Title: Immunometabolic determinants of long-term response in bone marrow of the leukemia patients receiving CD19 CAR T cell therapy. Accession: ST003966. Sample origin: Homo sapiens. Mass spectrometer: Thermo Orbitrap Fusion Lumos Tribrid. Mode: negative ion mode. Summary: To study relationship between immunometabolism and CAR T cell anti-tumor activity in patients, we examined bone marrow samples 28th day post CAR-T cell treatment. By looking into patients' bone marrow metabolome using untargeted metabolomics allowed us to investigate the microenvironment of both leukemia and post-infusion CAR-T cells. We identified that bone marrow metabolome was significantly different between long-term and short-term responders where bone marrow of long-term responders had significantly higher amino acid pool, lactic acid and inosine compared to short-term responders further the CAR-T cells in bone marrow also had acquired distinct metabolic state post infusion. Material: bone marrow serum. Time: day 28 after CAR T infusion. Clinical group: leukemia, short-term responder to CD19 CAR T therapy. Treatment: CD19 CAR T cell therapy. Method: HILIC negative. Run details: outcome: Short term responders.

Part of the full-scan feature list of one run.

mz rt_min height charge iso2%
206.1550 1.41 1.5e5 - -
169.0176 1.41 1.4e5 - -
553.4118 1.41 1.3e5 - -
160.9115 1.41 1.2e5 - -
205.0440 1.42 1.2e6 - -
339.2541 1.42 1.2e6 1 -
243.1965 1.42 1.1e6 - -
483.3695 1.42 1.1e6 1 -
535.4008 1.42 1.0e6 1 -
269.2122 1.42 1.0e6 - -
209.0819 1.42 1.0e6 - -
481.3538 1.42 9.7e5 1 -
299.2592 1.42 9.6e5 - -
441.3590 1.42 9.2e5 1 -
485.3851 1.42 8.3e5 1 -
108.0454 1.42 8.2e5 - -
351.2543 1.42 7.5e5 1 -
267.1966 1.42 7.2e5 - -
337.2386 1.42 6.8e5 - -
339.0658 1.42 6.5e5 - -
353.2700 1.42 5.3e5 - -
407.2807 1.42 4.6e5 - -
205.0504 1.42 4.3e5 - -
363.2542 1.42 4.3e5 - -
349.2386 1.42 3.7e5 - -
341.0336 1.42 3.0e5 - -
223.0976 1.42 2.8e5 - -
379.2856 1.42 2.6e5 - -
220.9762 1.42 2.5e5 - -
505.3540 1.42 2.2e5 - -
361.2385 1.42 2.1e5 - -
433.2963 1.42 2.0e5 - -
229.1809 1.42 1.9e5 - -
411.3120 1.42 1.9e5 - -
227.1654 1.42 1.7e5 - -
179.0714 1.42 1.6e5 - -
551.3955 1.42 1.6e5 - -
480.3419 1.42 1.5e5 - -
467.3382 1.42 1.4e5 - -
251.1288 1.42 1.4e5 - -
195.0410 1.42 1.2e5 - -
465.3222 1.42 1.1e5 - -
169.0407 1.42 1.0e5 - -
455.3381 1.42 1.0e5 - -
95.0251 1.42 8.9e4 - -
239.1653 1.43 1.0e6 - -
215.1652 1.43 9.5e5 - -
431.3171 1.43 9.2e5 1 -
389.2699 1.43 9.1e5 1 -
183.1026 1.43 7.9e5 - -
331.1916 1.43 6.3e5 - -
331.0355 1.43 6.1e5 - -
377.2699 1.43 4.8e5 - -
425.2009 1.43 4.7e5 - -
167.0350 1.43 4.4e5 - -
323.2229 1.43 3.8e5 - -
327.0660 1.43 3.0e5 - -
201.1496 1.43 2.9e5 - -
199.0976 1.43 2.3e5 - -
167.1077 1.43 2.3e5 - -
329.2335 1.43 2.2e5 - -
122.0247 1.43 1.8e5 - -
477.3226 1.43 1.3e5 - -
188.0717 1.44 1.2e6 - -
361.0826 1.44 1.2e6 - -
283.1088 1.44 5.5e5 - -
338.0817 1.44 4.7e5 - -
163.0765 1.44 4.3e5 - -
401.2005 1.44 4.0e5 - -
335.2230 1.44 3.3e5 - -
160.0404 1.44 3.3e5 - -
269.1310 1.44 1.5e5 - -
173.0720 1.44 1.4e5 - -
287.2228 1.44 1.3e5 - -
205.0353 1.45 4.1e5 - -
189.0557 1.45 2.5e5 - -
299.2228 1.45 2.4e5 - -
288.0040 1.45 1.1e5 - -
294.6198 1.45 1.0e5 - -
378.0843 1.46 1.3e6 1 -
507.2240 1.46 3.2e5 1 -
228.9446 1.46 1.3e5 - -
146.9659 1.47 1.3e6 - -
290.9688 1.47 5.6e5 - -
183.1390 1.47 2.9e5 - -
457.3539 1.47 2.4e5 - -
162.9138 1.47 1.6e5 - -
214.0179 1.47 1.4e5 - -
413.1643 1.48 8.3e5 1 -
585.3528 1.48 4.1e5 1 -
427.2162 1.48 2.2e5 - -
265.0747 1.48 2.0e5 - -
605.3223 1.48 1.4e5 - -
582.3251 1.48 1.3e5 - -
203.1288 1.48 1.2e5 - -
584.3407 1.48 1.0e5 - -
557.3213 1.49 1.3e6 1 6
167.0826 1.49 1.0e6 - -
211.0975 1.49 8.2e5 1 -
387.2542 1.49 2.0e5 - -
395.1535 1.49 1.3e5 - -
310.2107 1.49 1.3e5 - -
216.1686 1.49 8.6e4 - -
285.2072 1.51 6.7e5 1 -
180.0546 1.51 4.0e5 - -
581.3216 1.51 3.2e5 - -
583.3372 1.51 3.1e5 - -
388.0975 1.51 2.2e5 - -
135.8947 1.51 8.8e4 - -
170.0155 1.52 5.1e5 - -
399.3271 1.52 2.7e5 1 -
114.0196 1.52 2.2e5 - -
319.2644 1.52 2.2e5 - -
137.0356 1.52 1.6e5 - -
337.0390 1.52 9.8e4 - -
563.4321 1.52 9.2e4 - -
309.2073 1.53 6.8e5 - -
143.9914 1.53 1.3e5 - -
200.0565 1.53 1.1e5 - -
140.0353 1.53 8.3e4 - -
326.0649 1.53 7.9e4 - -
265.1450 1.54 4.2e5 - -
299.1417 1.54 1.7e5 - -
178.2965 1.54 1.4e5 - -
490.3623 1.54 1.0e5 - -
351.0052 1.54 8.5e4 - -
120.0454 1.54 8.4e4 - -
297.2071 1.55 2.8e5 - -
217.0618 1.55 2.1e5 - -
237.9697 1.55 1.3e5 - -
269.1392 1.55 8.7e4 - -
453.3226 1.56 6.1e5 1 -
214.0333 1.56 2.4e5 - -
359.1867 1.56 1.2e5 - -
241.1012 1.56 1.0e5 - -
136.0404 1.56 9.4e4 - -
267.2329 1.56 8.8e4 - -
173.1183 1.57 9.9e5 1 -
180.1031 1.57 4.5e5 - -
274.0794 1.57 2.0e5 - -
345.2801 1.57 1.9e5 - -
199.1340 1.57 1.6e5 - -
169.0870 1.57 1.6e5 - -
273.1456 1.57 1.5e5 - -
235.9718 1.57 1.3e5 - -
537.2512 1.57 1.1e5 - -
378.0843 1.58 1.2e6 1 -
451.3070 1.58 6.5e5 1 -
487.2736 1.58 3.0e5 - -
364.0864 1.58 2.6e5 - -
209.0455 1.58 1.7e5 - -
447.3120 1.58 1.6e5 - -
195.0449 1.58 1.3e5 - -
604.3624 1.58 9.8e4 - -
214.1448 1.58 8.7e4 - -
217.0288 1.59 1.3e6 - -
283.1915 1.59 6.6e5 1 -
183.0299 1.59 6.3e5 - -
213.0629 1.59 5.6e5 - -
167.0349 1.59 5.5e5 - -
271.1915 1.59 3.4e5 - -
327.0659 1.59 2.4e5 - -
307.1916 1.59 2.4e5 - -
295.1915 1.59 2.2e5 - -
171.0775 1.59 1.6e5 - -
357.1015 1.59 1.6e5 - -
445.2965 1.59 1.4e5 - -
245.0671 1.59 1.3e5 - -
236.9988 1.59 1.3e5 - -
473.2879 1.59 1.2e5 - -
193.0506 1.59 1.2e5 - -
386.1727 1.59 1.1e5 - -
221.0456 1.59 1.1e5 - -
390.2731 1.59 8.5e4 - -
191.0714 1.59 8.4e4 - -
107.0502 1.60 8.6e5 - -
238.5792 1.60 4.6e5 - -
228.1605 1.60 3.7e5 - -
222.9918 1.60 2.0e5 - -
191.0198 1.60 1.7e5 - -
282.9789 1.60 1.3e5 - -
212.0808 1.60 1.1e5 - -
129.0664 1.60 1.0e5 - -
204.0666 1.60 9.7e4 - -
176.9976 1.60 8.8e4 - -
105.0162 1.60 7.8e4 - -
135.0451 1.60 9.2e5 1 -
151.0401 1.60 8.9e5 1 -
307.1302 1.60 8.6e4 - -
177.0405 1.60 8.0e4 - -
155.0714 1.61 4.6e5 - -
207.0662 1.61 4.6e5 - -
387.1849 1.61 3.0e5 1 -
181.0507 1.61 2.7e5 - -
284.2232 1.61 1.9e5 - -
241.0981 1.61 1.7e5 - -
321.2076 1.61 1.0e5 - -
115.0764 1.61 9.1e4 - -
267.1602 1.61 9.0e4 - -
203.1288 1.61 8.3e4 - -
521.3489 1.62 1.5e5 - -
552.3314 1.62 1.0e5 - -
178.2979 1.62 9.1e4 - -
360.1025 1.63 1.1e6 1 -
194.0155 1.63 4.1e5 - -
196.0364 1.63 2.5e5 - -
139.0400 1.63 1.0e5 - -
650.4052 1.63 8.8e4 - -
148.0768 1.64 9.1e4 - -
192.0667 1.65 2.8e5 - -
423.2392 1.65 2.0e5 - -
221.0819 1.65 1.9e5 - -
173.0204 1.65 1.2e5 - -
363.2180 1.65 1.0e5 - -
603.3508 1.65 8.9e4 - -
528.3099 1.65 8.0e4 - -
167.0826 1.66 6.3e5 - -
271.9630 1.66 1.0e5 - -
402.8337 1.66 8.6e4 - -
401.0881 1.66 8.3e4 - -
172.0880 1.67 5.0e5 - -
263.0231 1.68 6.0e5 - -
216.0778 1.68 4.5e5 - -
143.0713 1.68 4.3e5 - -
299.1038 1.68 2.2e5 - -
154.0986 1.68 1.7e5 - -
256.0592 1.68 1.4e5 - -
145.0143 1.68 8.8e4 - -
141.0557 1.68 8.1e4 - -
130.0661 1.69 1.3e6 - -
344.1000 1.69 1.8e5 - -
277.0386 1.69 1.3e5 - -
201.0339 1.70 7.2e5 - -
112.0153 1.71 3.3e5 - -
143.0462 1.71 1.0e5 - -
185.0681 1.71 9.3e4 - -
195.0663 1.71 8.3e5 1 -
238.0434 1.71 1.5e5 - -
251.0561 1.71 8.6e4 - -
178.2955 1.72 1.3e5 - -
648.3899 1.72 9.2e4 - -
264.0264 1.72 7.7e4 - -
233.0667 1.73 1.9e5 - -
233.0238 1.73 1.1e5 - -
392.0537 1.73 8.4e4 - -
185.1183 1.74 1.2e6 - -
341.9661 1.74 2.6e5 - -
462.0958 1.74 1.1e5 - -
363.1814 1.74 9.3e4 - -
407.1691 1.74 8.7e4 - -
240.0429 1.74 8.5e4 - -
92.0506 1.74 7.7e4 - -
214.1448 1.75 1.2e5 - -
139.0765 1.75 8.5e4 - -
155.0018 1.76 9.3e5 - -
440.1136 1.76 2.2e5 - -
134.0610 1.76 1.9e5 - -
539.0313 1.76 1.4e5 - -
279.1594 1.76 1.1e5 - -
155.0615 1.77 4.8e5 - -
424.0437 1.77 3.8e5 1 -
427.9865 1.77 3.1e5 1 -
346.0271 1.77 2.5e5 - -
186.1216 1.77 1.3e5 - -
271.0936 1.77 1.1e5 - -
508.2274 1.77 8.8e4 - -
168.0567 1.77 8.7e4 - -
348.0239 1.77 8.1e4 - -
125.0356 1.78 2.5e5 - -
507.2239 1.80 2.6e5 - -
605.4072 1.80 1.8e5 1 -
169.0407 1.80 1.1e5 - -
144.0505 1.80 8.4e4 - -
194.9058 1.81 2.4e5 - -
445.1906 1.81 1.8e5 - -
181.0871 1.81 8.9e4 - -
314.0971 1.81 8.6e4 - -
305.1758 1.81 8.5e4 - -
343.0856 1.81 7.8e4 - -
196.9943 1.81 7.8e4 - -
183.0524 1.82 3.4e5 - -
161.0244 1.82 1.3e5 - -
367.0373 1.82 1.1e5 - -
165.0709 1.82 1.1e5 - -
155.0576 1.82 1.0e5 - -
287.0298 1.82 9.8e4 - -
167.0866 1.83 1.2e6 1 -
323.0902 1.83 4.7e5 1 -
269.1758 1.83 2.6e5 - -
337.0751 1.83 1.8e5 - -
174.9340 1.83 1.6e5 - -
351.2179 1.83 1.6e5 - -
470.0681 1.83 1.4e5 - -
341.9961 1.83 1.4e5 - -
178.2979 1.83 1.2e5 - -
379.1215 1.83 1.2e5 - -
331.0608 1.84 1.0e6 1 -
160.9373 1.84 3.2e5 - -
393.1322 1.84 2.5e5 - -
394.0565 1.84 1.4e5 - -
158.9467 1.84 1.3e5 - -
461.1241 1.84 1.2e5 - -
325.0820 1.84 1.2e5 - -
214.0542 1.84 1.1e5 - -
194.9886 1.84 8.2e4 - -
174.0337 1.84 8.0e4 - -
83.0250 1.85 1.6e5 - -
113.0156 1.86 5.7e5 - -
268.9973 1.86 2.8e5 - -
393.1461 1.86 1.9e5 - -
91.0553 1.86 9.9e4 - -
153.0557 1.86 9.6e4 - -
113.0972 1.86 8.1e4 - -
129.0309 1.88 5.2e5 - -
163.0401 1.88 3.7e5 1 -
264.9958 1.88 1.5e5 - -
132.0454 1.88 1.0e5 - -
95.9523 1.90 8.7e4 - -
179.0211 1.92 9.0e4 - -
281.1144 1.92 2.3e5 - -
114.9898 1.92 8.1e4 - -
317.1003 1.93 2.2e5 - -
332.0017 1.93 1.3e5 - -
333.2073 1.93 7.8e4 - -
121.0658 1.95 7.7e5 1 -
119.0502 1.95 3.6e5 - -
245.1144 1.95 2.3e5 - -
187.0280 1.95 1.0e5 - -
394.0365 1.96 9.5e4 - -
295.1188 1.96 9.0e4 - -
316.1190 1.96 9.0e4 - -
255.1602 1.96 8.3e5 1 -
281.1759 1.96 1.6e5 - -
247.0589 1.96 1.4e5 - -
138.0196 1.97 1.7e5 - -
260.0564 1.97 1.3e5 - -
249.1860 1.97 8.1e4 - -
267.1368 1.98 1.2e5 - -
225.0767 1.98 8.3e4 - -
289.1058 2.00 1.9e5 - -
147.0299 2.00 1.6e5 - -
219.0775 2.01 5.3e5 - -
389.0914 2.01 2.6e5 1 -
224.1373 2.01 1.9e5 - -
419.1693 2.01 1.8e5 - -
257.0780 2.01 1.6e5 - -
179.1442 2.01 1.2e5 - -
650.4049 2.01 1.2e5 - -
612.2619 2.01 8.1e4 - -
97.0295 2.01 8.1e4 - -
298.0150 2.02 1.1e6 1 -
218.9969 2.02 4.3e5 - -
279.0986 2.02 2.4e5 - -
297.0746 2.02 1.0e5 - -
143.0314 2.02 8.8e4 - -
624.3893 2.03 5.8e5 - -
148.9732 2.03 2.9e5 - -
227.0925 2.03 2.3e5 - -
652.4206 2.03 1.5e5 1 -
648.3895 2.03 1.5e5 - -
187.0513 2.03 1.1e5 - -
219.1238 2.03 1.1e5 - -
367.0493 2.03 9.2e4 - -
101.0608 2.04 6.0e5 - -
171.0564 2.04 4.1e5 - -
187.0144 2.04 1.3e5 - -
211.0589 2.05 8.2e5 1 -
268.9735 2.05 9.7e4 - -
261.1343 2.05 8.5e4 - -
111.0200 2.06 4.3e5 - -
228.9808 2.06 1.9e5 - -
625.3927 2.06 1.8e5 - -
214.0333 2.06 1.8e5 - -
85.0659 2.06 1.7e5 - -
216.8538 2.06 1.1e5 - -
129.0629 2.08 3.1e5 - -
303.1086 2.08 1.9e5 - -
161.0455 2.09 7.2e5 1 -
307.1036 2.10 3.0e5 - -
187.0213 2.10 2.4e5 - -
199.1088 2.10 1.7e5 - -
160.9373 2.11 2.6e5 - -
123.9020 2.11 1.3e5 - -
178.2969 2.12 1.2e5 - -
247.0823 2.13 7.4e5 1 -
172.0404 2.13 5.8e5 - -
267.0851 2.13 3.2e5 - -
234.0701 2.13 1.4e5 - -
216.0335 2.13 9.0e4 - -
530.3024 2.15 1.8e5 - -
233.0667 2.16 1.3e6 - -
173.0453 2.16 2.0e5 - -
209.0221 2.16 1.4e5 - -
610.3735 2.16 1.3e5 - -
161.9136 2.16 9.4e4 - -
169.0982 2.16 8.4e4 - -
333.0960 2.18 1.4e5 - -
423.0759 2.18 1.0e5 - -
285.8879 2.19 1.3e5 - -
338.2701 2.19 9.9e4 - -
